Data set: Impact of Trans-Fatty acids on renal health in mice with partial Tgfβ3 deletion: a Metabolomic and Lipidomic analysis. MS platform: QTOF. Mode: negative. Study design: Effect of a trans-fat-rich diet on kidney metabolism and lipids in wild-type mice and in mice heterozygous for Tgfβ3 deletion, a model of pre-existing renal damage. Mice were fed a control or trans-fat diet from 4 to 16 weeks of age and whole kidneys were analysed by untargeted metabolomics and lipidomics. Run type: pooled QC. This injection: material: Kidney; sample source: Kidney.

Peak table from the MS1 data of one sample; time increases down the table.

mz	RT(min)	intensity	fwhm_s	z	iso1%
182.058	0.83	2.4e3	11	-	-
135.006	0.83	2.3e3	4	-	-
90.904	0.83	2.1e3	11	-	-
171.102	0.83	1.9e3	5	-	-
188.948	0.83	1.8e3	6	-	-
178.992	0.83	1.7e3	4	-	-
353.049	0.83	1.7e3	5	-	-
241.073	0.83	1.5e3	5	-	-
559.204	0.83	1.4e3	10	-	-
201.113	0.83	1.4e3	6	-	-
269.082	0.83	9.5e2	9	-	-
136.863	0.85	3.3e3	11	-	-
382.002	0.85	2.9e3	6	1	39
340.997	0.85	2.0e3	12	-	-
150.981	0.85	1.6e3	9	-	-
372.963	0.85	1.0e3	9	-	-
208.929	0.85	9.5e2	9	-	-
149.023	0.85	9.5e2	5	-	-
128.959	0.86	2.1e3	11	-	-
227.072	0.86	1.5e3	10	-	-
401.019	0.86	1.5e3	14	-	-
165.979	0.86	1.5e3	5	-	-
225.055	0.86	1.3e3	13	-	-
223.098	0.86	1.2e3	7	-	-
138.980	0.86	1.0e3	12	-	-
186.867	0.86	9.6e2	10	-	-
197.060	0.88	3.7e3	10	-	-
215.052	0.88	2.8e3	19	-	-
251.096	0.88	2.4e3	6	-	-
329.234	0.88	2.2e3	7	-	-
357.092	0.88	2.1e3	14	-	-
342.004	0.88	1.7e3	11	-	-
209.085	0.88	1.5e3	6	-	-
402.025	0.88	1.3e3	10	-	-
281.140	0.88	1.3e3	6	-	-
244.974	0.88	9.6e2	6	-	-
629.135	0.88	9.6e2	15	-	-
269.129	0.88	9.6e2	10	-	-
322.044	0.90	2.3e3	16	-	-
210.910	0.90	2.1e3	14	-	-
327.133	0.90	1.4e3	4	-	-
241.052	0.90	1.3e3	13	-	-
556.268	0.90	1.0e3	11	-	-
169.087	0.90	1.0e3	9	-	-
218.982	0.90	9.8e2	16	-	-
217.899	0.90	9.6e2	4	-	-
262.971	0.91	3.3e3	5	-	-
288.971	0.91	2.4e3	5	-	-
465.979	0.91	1.8e3	5	-	-
333.077	0.91	1.6e3	10	-	-
164.928	0.91	1.5e3	114	-	-
260.977	0.91	1.4e3	5	-	-
290.967	0.91	1.0e3	4	-	-
227.927	0.91	1.0e3	6	-	-
463.291	0.91	9.6e2	5	-	-
323.031	0.93	1.1e3	17	-	-
318.086	0.93	1.1e3	13	-	-
170.965	0.93	9.7e2	26	-	-
346.170	0.93	9.6e2	5	-	-
351.217	0.93	9.6e2	19	-	-
153.092	0.93	9.2e2	11	-	-
280.062	0.95	2.7e3	5	-	-
165.913	0.95	2.0e3	26	-	-
261.873	0.95	1.9e3	23	-	-
135.902	0.96	3.5e3	40	-	-
380.977	0.96	3.2e3	15	-	-
259.022	0.96	3.0e3	68	-	-
255.106	0.96	1.6e3	4	-	-
255.908	0.96	1.6e3	16	-	-
275.890	0.96	1.1e3	11	-	-
163.897	0.98	1.8e3	29	-	-
431.265	0.98	1.5e3	10	-	-
200.955	0.98	1.1e3	25	-	-
244.871	0.98	1.1e3	11	-	-
1049.934	0.98	1.0e3	33	-	-
346.056	1.00	1.7e3	46	-	-
459.204	1.01	1.7e3	8	-	-
61.989	1.01	1.1e3	41	-	-
529.167	1.01	1.0e3	6	-	-
558.119	1.03	3.0e3	6	1	38
267.114	1.03	2.0e3	6	-	-
348.096	1.03	1.4e3	15	-	-
221.155	1.03	1.3e3	4	-	-
344.155	1.03	1.2e3	5	-	-
532.268	1.03	9.4e2	18	-	-
430.973	1.05	2.9e3	13	-	-
343.249	1.05	1.9e3	10	1	35
498.289	1.05	1.8e3	9	1	33
327.181	1.05	1.2e3	17	-	-
236.106	1.05	1.1e3	6	-	-
365.164	1.06	3.3e3	6	-	-
230.855	1.11	1.4e3	21	-	-
172.960	1.11	1.3e3	26	-	-
480.970	1.13	2.6e3	14	-	-
1047.937	1.13	1.2e3	34	-	-
196.894	1.15	1.6e3	49	-	-
290.091	1.16	1.9e3	15	-	-
283.138	1.18	3.4e3	7	-	-
309.206	1.18	2.3e3	8	-	-
147.902	1.18	9.9e2	25	-	-
387.286	1.20	1.4e3	4	-	-
540.274	1.20	1.0e3	15	-	-
176.950	1.20	9.9e2	36	-	-
516.274	1.20	9.7e2	13	-	-
530.967	1.26	2.2e3	13	-	-
225.917	1.26	1.0e3	30	-	-
315.254	1.33	2.3e3	8	-	-
335.223	1.33	1.5e3	16	-	-
307.158	1.35	1.3e3	6	-	-
385.223	1.36	1.9e3	5	-	-
333.136	1.38	2.0e3	6	-	-
1186.151	1.38	2.0e3	6	-	-
269.213	1.38	1.5e3	11	-	-
350.126	1.40	1.3e3	6	-	-
158.944	1.41	1.2e3	65	-	-
207.976	1.43	9.4e2	18	-	-
580.964	1.46	1.6e3	13	-	-
644.959	1.50	1.3e3	14	-	-
218.868	1.50	9.2e2	35	-	-
323.169	1.53	1.7e3	16	-	-
377.162	1.55	1.2e3	5	-	-
293.212	1.58	2.2e3	9	1	31
917.518	1.58	1.1e3	5	1	50
119.010	1.58	1.1e3	21	-	-
248.081	1.60	2.6e3	60	-	-
664.066	1.60	1.7e3	15	1	40
271.228	1.60	1.0e3	10	-	-
279.164	1.61	3.4e3	7	1	22
129.976	1.63	1.4e3	76	-	-
485.140	1.66	1.8e3	16	1	39
229.011	1.68	1.5e3	153	-	-
250.145	1.68	1.2e3	6	-	-
255.233	1.70	2.5e3	8	1	23
492.355	1.70	1.4e3	5	-	-
694.957	1.71	1.3e3	14	-	-
329.955	1.71	9.2e2	66	-	-
183.012	1.73	2.6e3	10	-	-
379.157	1.73	2.4e3	6	-	-
529.306	1.73	2.0e3	6	1	39
319.228	1.75	2.7e3	11	-	-
630.962	1.75	1.4e3	14	-	-
573.332	1.75	1.3e3	6	-	-
184.003	1.76	9.9e2	55	-	-
331.028	1.78	1.7e3	193	-	-
983.992	1.80	1.7e3	317	-	-
197.028	1.80	1.5e3	16	-	-
303.030	1.80	1.4e3	70	-	-
442.167	1.81	9.2e2	10	-	-
343.228	1.83	1.3e3	18	-	-
338.874	1.83	1.1e3	58	-	-
154.975	1.86	3.2e3	206	-	-
330.031	1.88	2.5e3	199	-	-
403.049	1.90	2.2e3	202	-	-
619.289	1.90	1.2e3	9	-	-
281.249	1.91	1.4e3	8	-	-
225.917	1.91	1.2e3	62	-	-
361.167	1.91	1.1e3	6	-	-
235.926	1.93	1.6e3	91	-	-
323.128	1.93	1.1e3	212	-	-
459.275	1.93	1.1e3	4	-	-
330.979	1.93	9.4e2	27	-	-
337.200	1.95	1.1e3	9	-	-
182.898	1.96	1.1e3	68	-	-
211.021	1.98	1.8e3	205	-	-
431.047	1.98	9.5e2	82	-	-
386.238	2.00	1.5e3	6	-	-
531.273	2.01	3.2e3	9	1	29
257.007	2.03	1.0e3	26	-	-
450.263	2.05	3.1e3	9	-	-
393.173	2.05	2.5e3	8	1	30
410.238	2.05	1.7e3	6	-	-
744.952	2.05	1.4e3	16	-	-
471.115	2.05	1.2e3	8	-	-
502.133	2.06	9.9e2	6	-	-
256.934	2.10	9.8e2	48	-	-
538.315	2.13	2.6e3	19	-	-
327.234	2.15	3.5e3	6	1	32
569.269	2.15	1.1e3	9	-	-
680.958	2.15	9.2e2	39	-	-
502.284	2.16	3.2e3	6	-	-
552.310	2.16	2.5e3	8	1	32
645.202	2.16	1.3e3	7	-	-
680.318	2.16	1.2e3	8	-	-
478.291	2.18	1.2e3	8	-	-
528.310	2.20	3.3e3	21	1	42
279.233	2.20	2.0e3	19	-	-
362.238	2.20	1.9e3	7	-	-
299.260	2.20	1.5e3	11	-	-
632.318	2.20	1.5e3	9	-	-
616.301	2.20	1.5e3	8	-	-
256.012	2.20	1.4e3	195	-	-
709.253	2.20	9.6e2	21	-	-
656.318	2.21	1.5e3	9	-	-
640.300	2.21	1.2e3	8	-	-
734.258	2.21	9.2e2	8	-	-
100.953	2.23	1.1e3	82	-	-
571.288	2.26	1.1e3	8	-	-
262.913	2.26	9.9e2	50	-	-
624.202	2.30	1.7e3	7	-	-
669.202	2.30	1.1e3	8	-	-
158.942	2.30	9.5e2	162	-	-
353.206	2.31	2.5e3	40	-	-
592.265	2.31	2.1e3	8	1	34
600.203	2.33	2.2e3	7	1	24
598.254	2.33	1.1e3	9	-	-
236.951	2.33	9.7e2	69	-	-
694.393	2.36	1.1e3	15	-	-
505.314	2.38	1.3e3	23	-	-
557.289	2.40	2.1e3	9	1	43
445.053	2.40	1.1e3	102	-	-
221.971	2.40	1.0e3	28	-	-
680.378	2.41	1.4e3	16	1	46
520.387	2.41	1.3e3	7	-	-
283.264	2.43	1.5e3	10	-	-
469.285	2.45	2.8e3	7	1	23
683.386	2.45	1.6e3	13	-	-
513.311	2.45	1.3e3	7	1	45
712.405	2.45	1.1e3	20	1	54
407.188	2.46	1.6e3	8	-	-
207.977	2.46	1.1e3	44	-	-
176.950	2.46	1.0e3	18	-	-
285.039	2.46	9.9e2	155	-	-
388.253	2.48	1.6e3	9	-	-
557.335	2.48	1.0e3	6	-	-
608.355	2.53	1.2e3	9	-	-
568.326	2.56	2.5e3	8	1	31
734.144	2.56	1.0e3	14	1	60
409.236	2.58	2.0e3	17	1	31
520.266	2.60	3.0e3	8	1	27
624.352	2.60	2.5e3	10	1	39
720.409	2.60	1.2e3	26	1	53
582.341	2.61	2.9e3	8	1	34
552.202	2.61	1.6e3	8	-	-
597.200	2.61	1.4e3	7	-	-
152.994	2.61	1.4e3	18	-	-
281.966	2.61	9.5e2	85	-	-
670.394	2.63	3.5e3	10	1	34
638.367	2.63	2.2e3	11	1	36
417.212	2.63	2.0e3	21	-	-
327.034	2.63	1.5e3	182	-	-
164.943	2.65	9.7e2	29	-	-
614.346	2.66	3.1e3	11	1	37
686.258	2.66	1.4e3	11	-	-
256.934	2.66	9.5e2	19	-	-
671.277	2.68	1.1e3	15	-	-
207.979	2.68	1.0e3	12	-	-
606.322	2.68	1.0e3	12	-	-
676.308	2.68	9.9e2	11	-	-
592.304	2.70	3.3e3	11	1	29
640.256	2.70	2.0e3	12	1	42
367.232	2.71	1.0e3	33	-	-
530.305	2.71	9.9e2	7	-	-
670.289	2.71	9.7e2	11	-	-
90.998	2.73	3.5e3	483	-	-
685.253	2.73	2.6e3	13	-	-
160.893	2.73	1.0e3	87	-	-
235.926	2.75	1.6e3	6	-	-
684.409	2.75	9.5e2	13	-	-
752.435	2.76	1.2e3	18	1	42
120.954	2.76	9.6e2	66	-	-
551.086	2.78	1.3e3	209	-	-
431.046	2.78	1.0e3	126	-	-
460.284	2.80	3.2e3	8	1	30
578.310	2.80	9.8e2	10	-	-
119.010	2.83	1.7e3	35	-	-
229.009	2.83	9.2e2	8	-	-
391.226	2.85	3.0e3	12	1	24
546.193	2.85	1.9e3	8	1	47
447.274	2.85	1.3e3	8	-	-
594.341	2.86	3.0e3	10	1	30
620.356	2.86	1.2e3	15	-	-
340.986	2.86	1.2e3	47	-	-
469.239	2.88	2.2e3	9	1	35
666.364	2.88	1.8e3	15	1	44
498.193	2.90	3.6e3	9	1	39
488.163	2.90	1.2e3	7	-	-
522.193	2.91	3.0e3	7	1	37
528.310	2.91	2.1e3	9	1	33
493.239	2.91	1.8e3	8	-	-
650.368	2.91	1.1e3	29	-	-
255.944	2.91	1.0e3	20	-	-
512.163	2.91	9.3e2	15	-	-
546.282	2.93	2.8e3	12	1	36
578.218	2.93	2.0e3	11	-	-
616.361	2.93	1.0e3	14	-	-
576.330	2.93	1.0e3	20	-	-
281.249	2.95	3.1e3	11	-	-
623.216	2.95	1.4e3	11	1	36
696.408	2.95	1.2e3	17	-	-
349.127	2.95	1.2e3	220	-	-
271.228	2.96	2.2e3	9	-	-
435.252	2.96	1.5e3	12	-	-
634.368	2.96	1.1e3	33	-	-
353.209	2.98	2.0e3	4	-	-
389.177	2.98	9.9e2	9	-	-
666.396	3.00	2.3e3	12	1	33
698.425	3.00	1.7e3	12	-	-
664.384	3.00	1.4e3	23	1	43
262.913	3.00	1.2e3	56	-	-
363.178	3.00	1.1e3	8	-	-
639.395	3.01	1.3e3	8	1	49
552.330	3.03	1.9e3	10	-	-
507.329	3.03	1.1e3	16	-	-
152.979	3.05	2.8e3	409	-	-
310.965	3.05	1.6e3	234	-	-
299.022	3.05	1.1e3	13	-	-
100.953	3.06	9.4e2	13	-	-
506.326	3.08	2.7e3	20	-	-
504.068	3.08	1.5e3	164	-	-
634.333	3.10	9.7e2	22	-	-
236.950	3.11	9.4e2	50	-	-
365.236	3.13	1.7e3	9	-	-
528.310	3.15	1.9e3	9	1	42
466.295	3.15	1.2e3	10	-	-
92.902	3.15	9.2e2	127	-	-
108.989	3.16	2.2e3	267	-	-
715.367	3.16	1.4e3	10	-	-
690.399	3.18	1.1e3	25	-	-
610.373	3.20	2.0e3	12	1	44
729.383	3.21	3.2e3	10	1	37
438.298	3.21	1.8e3	9	-	-
182.897	3.21	9.8e2	67	-	-
474.193	3.23	3.2e3	8	1	26
432.279	3.23	3.1e3	9	1	27
445.240	3.23	1.9e3	9	-	-
706.428	3.23	1.0e3	38	-	-
464.164	3.23	9.7e2	7	-	-
78.960	3.23	9.2e2	32	-	-
580.362	3.25	1.3e3	19	-	-
329.958	3.26	1.1e3	113	-	-
166.959	3.28	1.2e3	66	-	-
281.964	3.28	9.7e2	20	-	-
221.972	3.28	9.4e2	17	-	-
417.241	3.30	1.2e3	17	-	-
132.990	3.30	9.7e2	171	-	-
604.359	3.30	9.6e2	19	-	-
554.346	3.31	1.3e3	15	-	-
376.951	3.31	9.7e2	140	-	-
692.412	3.31	9.5e2	26	-	-
618.341	3.33	1.2e3	18	-	-
257.007	3.33	9.8e2	41	-	-
409.263	3.35	9.3e2	10	-	-
711.417	3.36	1.5e3	10	1	57
244.972	3.38	2.5e3	365	-	-
389.193	3.38	2.0e3	14	1	34
297.244	3.38	1.4e3	16	-	-
430.167	3.38	1.0e3	16	-	-
387.197	3.38	1.0e3	11	-	-
415.192	3.40	2.2e3	11	1	22
578.346	3.40	1.8e3	11	1	40
399.148	3.41	1.3e3	15	-	-
474.193	3.43	3.5e3	8	1	25
445.240	3.43	1.9e3	10	1	30
466.331	3.43	1.8e3	16	1	30
419.241	3.43	1.4e3	8	-	-
102.934	3.43	1.1e3	27	-	-
807.218	3.45	1.8e3	18	1	39
511.305	3.46	2.0e3	9	1	28
152.902	3.46	1.9e3	83	-	-
592.362	3.46	1.5e3	15	1	40
253.218	3.46	1.1e3	18	-	-
166.995	3.48	1.9e3	345	-	-
123.005	3.48	1.5e3	224	-	-
449.268	3.48	1.0e3	26	-	-
806.216	3.51	2.9e3	17	-	-
606.377	3.51	1.1e3	20	-	-
652.383	3.55	2.7e3	13	1	38
182.955	3.55	1.4e3	304	-	-
230.956	3.55	1.3e3	219	-	-
668.412	3.55	1.2e3	34	-	-
256.954	3.56	2.9e3	218	-	-
594.342	3.58	2.5e3	11	1	32
569.366	3.58	2.1e3	13	-	-
739.367	3.58	9.3e2	9	-	-
636.386	3.61	1.2e3	22	-	-
184.950	3.63	2.5e3	304	-	-
640.351	3.63	1.3e3	12	-	-
401.291	3.63	1.2e3	9	-	-
490.179	3.65	3.3e3	8	1	28
445.254	3.65	2.4e3	7	-	-
568.195	3.65	1.2e3	8	-	-
100.953	3.65	1.1e3	12	-	-
654.365	3.66	1.9e3	13	1	43
480.151	3.66	9.7e2	9	-	-
622.337	3.68	1.5e3	14	-	-
299.024	3.71	1.3e3	49	-	-
255.943	3.71	1.0e3	50	-	-
131.897	3.71	9.3e2	140	-	-
623.217	3.73	3.1e3	19	-	-
596.357	3.73	2.8e3	11	1	38
624.223	3.73	2.4e3	19	-	-
691.205	3.73	9.5e2	18	-	-
164.943	3.73	9.4e2	65	-	-
622.369	3.76	9.4e2	13	-	-
625.230	3.78	2.6e3	10	1	39
578.347	3.78	1.8e3	10	-	-
504.183	3.78	1.6e3	8	-	-
662.402	3.78	9.7e2	33	-	-
580.234	3.80	3.3e3	9	1	29
666.399	3.80	2.9e3	14	1	37
